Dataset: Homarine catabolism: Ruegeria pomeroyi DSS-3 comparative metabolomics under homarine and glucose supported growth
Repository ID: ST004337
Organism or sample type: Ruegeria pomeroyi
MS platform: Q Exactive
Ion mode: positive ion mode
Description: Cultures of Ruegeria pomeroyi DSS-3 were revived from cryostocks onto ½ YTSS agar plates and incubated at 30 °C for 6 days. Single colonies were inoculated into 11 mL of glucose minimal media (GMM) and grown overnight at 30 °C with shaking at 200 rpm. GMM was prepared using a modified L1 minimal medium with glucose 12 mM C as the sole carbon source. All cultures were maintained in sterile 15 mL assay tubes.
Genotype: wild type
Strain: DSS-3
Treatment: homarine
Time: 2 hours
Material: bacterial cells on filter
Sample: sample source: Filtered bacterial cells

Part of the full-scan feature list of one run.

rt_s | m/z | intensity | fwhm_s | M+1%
1423 | 119.069 | 8.5e4 | 62 | -
1423 | 222.113 | 2.1e4 | 17 | -
1423 | 128.107 | 2.1e4 | 62 | -
1423 | 197.972 | 1.6e4 | 7 | -
1424 | 196.017 | 3.7e4 | 17 | -
1424 | 122.060 | 2.5e4 | 46 | -
1425 | 119.040 | 1.5e5 | 124 | -
1425 | 131.974 | 2.5e4 | 22 | -
1425 | 112.056 | 2.4e4 | 7 | -
1425 | 97.065 | 1.9e4 | 52 | -
1425 | 311.966 | 1.8e4 | 12 | -
1425 | 158.081 | 1.7e4 | 14 | -
1425 | 226.936 | 1.6e4 | 12 | -
1426 | 144.102 | 2.0e4 | 15 | -
1426 | 148.087 | 2.0e4 | 17 | -
1426 | 76.059 | 1.8e4 | 5 | -
1427 | 140.021 | 9.5e4 | 233 | -
1427 | 127.050 | 2.5e4 | 19 | -
1427 | 188.942 | 2.1e4 | 8 | -
1427 | 172.097 | 1.8e4 | 31 | -
1427 | 142.086 | 1.8e4 | 18 | -
1427 | 171.138 | 1.8e4 | 7 | -
1427 | 226.741 | 1.8e4 | 14 | -
1428 | 198.001 | 5.7e4 | 98 | -
1428 | 221.071 | 2.5e4 | 5 | -
1428 | 172.116 | 2.0e4 | 11 | -
1428 | 146.081 | 1.6e4 | 7 | -
1428 | 230.085 | 1.6e4 | 9 | -
1429 | 240.143 | 2.0e4 | 31 | -
1429 | 297.960 | 1.9e4 | 7 | -
1429 | 163.030 | 1.8e4 | 9 | -
1429 | 101.060 | 1.7e4 | 5 | -
1430 | 201.973 | 3.4e4 | 31 | -
1430 | 437.925 | 2.7e4 | 50 | -
1430 | 185.154 | 1.7e4 | 8 | -
1431 | 219.971 | 2.5e4 | 8 | -
1431 | 236.953 | 2.0e4 | 14 | -
1431 | 277.098 | 1.9e4 | 38 | -
1432 | 257.968 | 1.7e4 | 24 | -
1433 | 111.081 | 3.5e4 | 44 | -
1433 | 202.917 | 1.7e4 | 6 | -
1434 | 201.039 | 3.4e4 | 65 | -
1434 | 170.925 | 2.5e4 | 39 | -
1434 | 154.061 | 2.3e4 | 15 | -
1434 | 344.955 | 2.1e4 | 20 | -
1434 | 197.972 | 1.9e4 | 15 | -
1434 | 136.947 | 1.7e4 | 7 | -
1435 | 78.956 | 2.9e4 | 28 | -
1435 | 173.001 | 2.7e4 | 31 | -
1435 | 282.973 | 2.5e4 | 51 | -
1435 | 190.050 | 2.1e4 | 17 | -
1436 | 114.067 | 1.8e5 | 19 | -
1436 | 153.066 | 1.9e4 | 16 | -
1437 | 137.082 | 1.1e5 | 17 | -
1437 | 91.055 | 2.8e4 | 22 | -
1437 | 211.952 | 2.2e4 | 12 | -
1437 | 123.075 | 2.0e4 | 10 | -
1437 | 181.122 | 1.9e4 | 7 | -
1437 | 126.092 | 1.9e4 | 10 | -
1437 | 132.102 | 1.8e4 | 22 | -
1437 | 178.903 | 1.8e4 | 14 | -
1437 | 101.060 | 1.6e4 | 6 | -
1437 | 223.021 | 1.6e4 | 9 | -
1438 | 86.084 | 9.3e4 | 17 | -
1438 | 140.067 | 3.1e4 | 66 | -
1438 | 154.086 | 2.1e4 | 7 | -
1438 | 104.908 | 2.0e4 | 76 | -
1438 | 152.128 | 1.7e4 | 18 | -
1438 | 112.056 | 1.7e4 | 6 | -
1439 | 109.065 | 1.6e4 | 10 | -
1439 | 149.060 | 1.6e4 | 8 | -
1439 | 144.066 | 2.0e4 | 14 | -
1439 | 120.045 | 2.0e4 | 5 | -
1439 | 157.122 | 2.0e4 | 18 | -
1439 | 226.738 | 2.0e4 | 16 | -
1439 | 146.030 | 1.8e4 | 8 | -
1440 | 212.938 | 2.9e4 | 35 | -
1440 | 252.046 | 2.9e4 | 35 | -
1440 | 125.096 | 2.2e4 | 8 | -
1441 | 157.097 | 2.6e4 | 23 | -
1441 | 536.165 | 1.9e4 | 8 | -
1441 | 122.970 | 1.8e4 | 24 | -
1442 | 127.075 | 2.5e4 | 27 | -
1442 | 327.944 | 2.5e4 | 35 | -
1442 | 112.112 | 2.3e4 | 5 | -
1442 | 183.102 | 2.3e4 | 37 | -
1442 | 200.128 | 1.8e4 | 7 | -
1442 | 107.086 | 1.8e4 | 14 | -
1442 | 173.081 | 1.7e4 | 16 | -
1443 | 100.051 | 6.6e4 | 42 | -
1443 | 125.045 | 3.5e4 | 51 | -
1443 | 102.013 | 2.6e4 | 22 | -
1443 | 88.059 | 2.3e4 | 12 | -
1443 | 185.117 | 1.9e4 | 14 | -
1444 | 150.091 | 2.3e4 | 35 | -
1444 | 390.940 | 2.0e4 | 10 | -
1444 | 160.013 | 1.7e4 | 6 | -
1445 | 157.086 | 2.6e4 | 19 | -
1445 | 92.037 | 1.8e4 | 10 | -
1446 | 188.942 | 1.8e4 | 6 | -
